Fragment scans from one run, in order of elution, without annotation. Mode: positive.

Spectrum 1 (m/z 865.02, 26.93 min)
large [> 30 %]: [474.97	491.93	506.27	865.13]
medium [5–30 %]: [334.49	351.49	366.25	393.49	474.28	487.50	489.68	490.83	502.82	504.38	505.36	668.77]
small [≤ 5 %]: [290.77	316.95	348.86	378.78	503.65	609.02]

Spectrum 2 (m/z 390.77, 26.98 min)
large [> 30 %]: [148.88	166.62	278.60]
medium [5–30 %]: [162.78	180.45	260.43]

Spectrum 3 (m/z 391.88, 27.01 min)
large [> 30 %]: [148.87	166.66	260.31	278.61]

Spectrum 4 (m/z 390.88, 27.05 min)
large [> 30 %]: [148.86	166.64	278.59]
medium [5–30 %]: [112.65	180.42	259.97	260.63]
small [≤ 5 %]: [162.79]

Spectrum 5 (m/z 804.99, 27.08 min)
large [> 30 %]: [413.03	413.94]
medium [5–30 %]: [608.69	805.31]

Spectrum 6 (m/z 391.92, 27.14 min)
large [> 30 %]: [148.85	166.71	260.26	278.62]
small [≤ 5 %]: [166.04]

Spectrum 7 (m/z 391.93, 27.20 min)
large [> 30 %]: [148.85	166.66	260.44	278.61]
medium [5–30 %]: [112.52	180.64	259.68]

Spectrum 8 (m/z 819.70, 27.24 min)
large [> 30 %]: [624.05	784.23	786.10	809.56]
medium [5–30 %]: [332.51	477.71	558.89	650.25	697.99	790.83	804.44	817.86	819.61]

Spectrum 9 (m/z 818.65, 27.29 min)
large [> 30 %]: [462.56	507.03	818.52]
medium [5–30 %]: [578.88	623.76	635.05	639.36	727.76	786.57	790.74	796.11	799.78]
small [≤ 5 %]: [801.37]

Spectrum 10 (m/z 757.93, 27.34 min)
large [> 30 %]: [252.50	298.46	312.25	358.37	432.39	502.66	757.55]
medium [5–30 %]: [237.97	240.90	340.85	344.38	372.59	428.55	477.42	534.58	613.57	646.00	657.28]

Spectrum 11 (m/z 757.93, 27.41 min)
large [> 30 %]: [298.45	502.62]
medium [5–30 %]: [266.80	282.43	297.36	327.08	342.32	354.74	372.49	414.75	428.69	534.38	568.43	596.47	674.90	676.36	677.45	712.98	743.10	757.98]
small [≤ 5 %]: [280.65	312.45]

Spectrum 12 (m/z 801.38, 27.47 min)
large [> 30 %]: [669.89	801.25]
medium [5–30 %]: [372.96	726.76	742.66]

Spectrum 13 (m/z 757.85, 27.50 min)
large [> 30 %]: [266.83	284.60	298.21	358.34	370.74	428.95	502.28]
medium [5–30 %]: [298.87	313.67	340.68	344.19	354.61	372.37	383.82	386.64	414.57	441.31	502.96	614.23]

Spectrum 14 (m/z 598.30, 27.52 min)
large [> 30 %]: [541.50]
medium [5–30 %]: [298.50	299.22	305.94	354.77	362.02	410.58	411.47	418.02	418.68	466.85	485.35	485.96	542.19]
small [≤ 5 %]: [355.64	409.30	580.03]

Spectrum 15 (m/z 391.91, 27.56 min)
large [> 30 %]: [148.89	166.70	260.29	278.63]
medium [5–30 %]: [112.49]

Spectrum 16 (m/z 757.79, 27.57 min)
large [> 30 %]: [297.09	298.44	344.20	358.33	428.80]
medium [5–30 %]: [216.79	266.68	280.85	284.44	325.03	371.93	414.59	502.22	644.78	663.10	685.49	711.85]
small [≤ 5 %]: [268.75	340.89	460.30	534.28]

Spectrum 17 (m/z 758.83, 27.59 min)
large [> 30 %]: [298.46	428.75	502.61]
medium [5–30 %]: [280.87	297.55	299.48	312.48	354.70	358.36	414.69	740.52]
small [≤ 5 %]: [386.45	518.46]

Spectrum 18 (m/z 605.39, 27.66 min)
large [> 30 %]: [493.14	549.07	605.13]
medium [5–30 %]: [369.64	425.53	549.69	594.91]
small [≤ 5 %]: [410.29	418.43]

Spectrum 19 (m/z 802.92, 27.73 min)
large [> 30 %]: [412.32	719.16	803.31]
medium [5–30 %]: [417.99	432.82	701.09	743.51	781.69]
small [≤ 5 %]: [753.73]

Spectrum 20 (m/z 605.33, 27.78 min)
large [> 30 %]: [493.07	549.16]
medium [5–30 %]: [425.66	594.92	605.20]
small [≤ 5 %]: [436.92]

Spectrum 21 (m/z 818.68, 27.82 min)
large [> 30 %]: [565.01	685.94	782.95	818.34]
medium [5–30 %]: [411.33	441.01	458.33	629.34	670.70	768.59	810.83]
small [≤ 5 %]: [784.46]

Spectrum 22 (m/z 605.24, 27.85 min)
large [> 30 %]: [493.06	549.12	605.05]
medium [5–30 %]: [369.52	409.91	418.36	425.45	594.90]

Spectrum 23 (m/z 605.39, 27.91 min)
large [> 30 %]: [549.15	605.14]
medium [5–30 %]: [425.78	493.06	594.93]

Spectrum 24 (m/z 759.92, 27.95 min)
large [> 30 %]: [298.45	299.43	428.71	429.75	502.80	503.74]
medium [5–30 %]: [266.03	267.02	280.88	282.00	283.65	285.04	312.23	313.44	355.72	358.48	359.41	372.43	377.89	417.03	445.80	504.83	535.15	741.51]
small [≤ 5 %]: [269.91	340.53	373.50	423.77]

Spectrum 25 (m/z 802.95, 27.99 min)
large [> 30 %]: [385.49	511.36	607.56	629.25	653.22	741.98	788.10	793.55]
medium [5–30 %]: [256.35	622.61	673.47	703.55]

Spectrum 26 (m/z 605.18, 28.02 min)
large [> 30 %]: [492.94	549.05]
medium [5–30 %]: [425.56	594.95	605.15]
small [≤ 5 %]: [409.92]

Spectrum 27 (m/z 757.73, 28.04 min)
large [> 30 %]: [280.60	297.67	298.55	356.76	358.56	414.86	502.67	517.50	611.16]
medium [5–30 %]: [266.65	296.85	300.57	312.52	315.45	354.90	357.46	359.21	412.58	428.62	460.68	534.77	576.16	680.71	686.51	725.91	739.04	742.33	757.80]

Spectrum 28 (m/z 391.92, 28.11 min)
large [> 30 %]: [148.88	166.58	260.44	278.60]
medium [5–30 %]: [259.62]
small [≤ 5 %]: [112.41]

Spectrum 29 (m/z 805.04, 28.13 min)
large [> 30 %]: [413.04	414.03]
medium [5–30 %]: [608.42	622.78	804.68	805.42]
small [≤ 5 %]: [613.39]

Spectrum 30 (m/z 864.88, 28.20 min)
large [> 30 %]: [474.94	490.57	492.01	506.37	865.07]
medium [5–30 %]: [316.44	334.47	352.42	362.72	364.65	366.28	503.12	504.55	505.54	862.76]
small [≤ 5 %]: [481.22	485.97	489.36]

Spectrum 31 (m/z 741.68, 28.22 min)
large [> 30 %]: [310.10	446.45	519.03	545.35	546.15	560.58	664.01	684.52	696.05	705.08	732.02	741.87]
medium [5–30 %]: [351.20	523.72	583.73	627.92	634.29	720.34	723.42	739.99]

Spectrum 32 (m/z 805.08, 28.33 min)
large [> 30 %]: [412.92	413.93]
small [≤ 5 %]: [563.04]

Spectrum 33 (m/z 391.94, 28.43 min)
large [> 30 %]: [148.86	166.68	278.67]
medium [5–30 %]: [259.68	260.44	278.06]
small [≤ 5 %]: [112.41	149.81]

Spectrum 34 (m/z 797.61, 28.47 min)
large [> 30 %]: [601.59	683.85	775.24	797.29]
medium [5–30 %]: [430.12	606.75	684.80	709.47	733.08	740.89	751.39	761.89	769.57	779.86]
small [≤ 5 %]: [696.41]

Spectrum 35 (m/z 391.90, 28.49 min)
large [> 30 %]: [148.87	166.61	260.26	278.63]
medium [5–30 %]: [112.41	279.79]

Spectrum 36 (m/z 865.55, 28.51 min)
large [> 30 %]: [474.88	491.89]
medium [5–30 %]: [333.95	334.60	352.34	482.35	488.95	490.04	490.94	492.49	505.36	506.29	507.13]
small [≤ 5 %]: [316.95	366.14]

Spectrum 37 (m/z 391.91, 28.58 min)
large [> 30 %]: [148.87	166.63	260.37	278.65]
medium [5–30 %]: [112.45	259.45	277.86]

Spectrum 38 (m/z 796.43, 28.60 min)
large [> 30 %]: [412.76	468.94	684.58	778.33]
medium [5–30 %]: [542.77	662.33	751.98]

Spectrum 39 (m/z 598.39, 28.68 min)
large [> 30 %]: [541.72]
medium [5–30 %]: [242.80	298.46	299.31	354.41	355.22	402.58	409.94	410.88	411.48	485.29	486.05	578.93	579.89	598.29]
small [≤ 5 %]: [350.56	418.71	467.94]

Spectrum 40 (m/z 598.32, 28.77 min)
large [> 30 %]: [410.81	541.51]
medium [5–30 %]: [298.65	354.39	355.08	402.08	409.93	466.72	485.48	542.15	578.85	579.82]
small [≤ 5 %]: [299.47	596.57	598.22]

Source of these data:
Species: Pseudomonas aeruginosa
Mass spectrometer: LCQ Advantage
Run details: strain: PA14; treatment: untreated
Data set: Biofilm inhibitor taurolithocholic acid alters colony morphology, specialized metabolism, and virulence of Pseudomonas aeruginosa
Keywords: Bile acids, biofilms, taurolithocholic acid
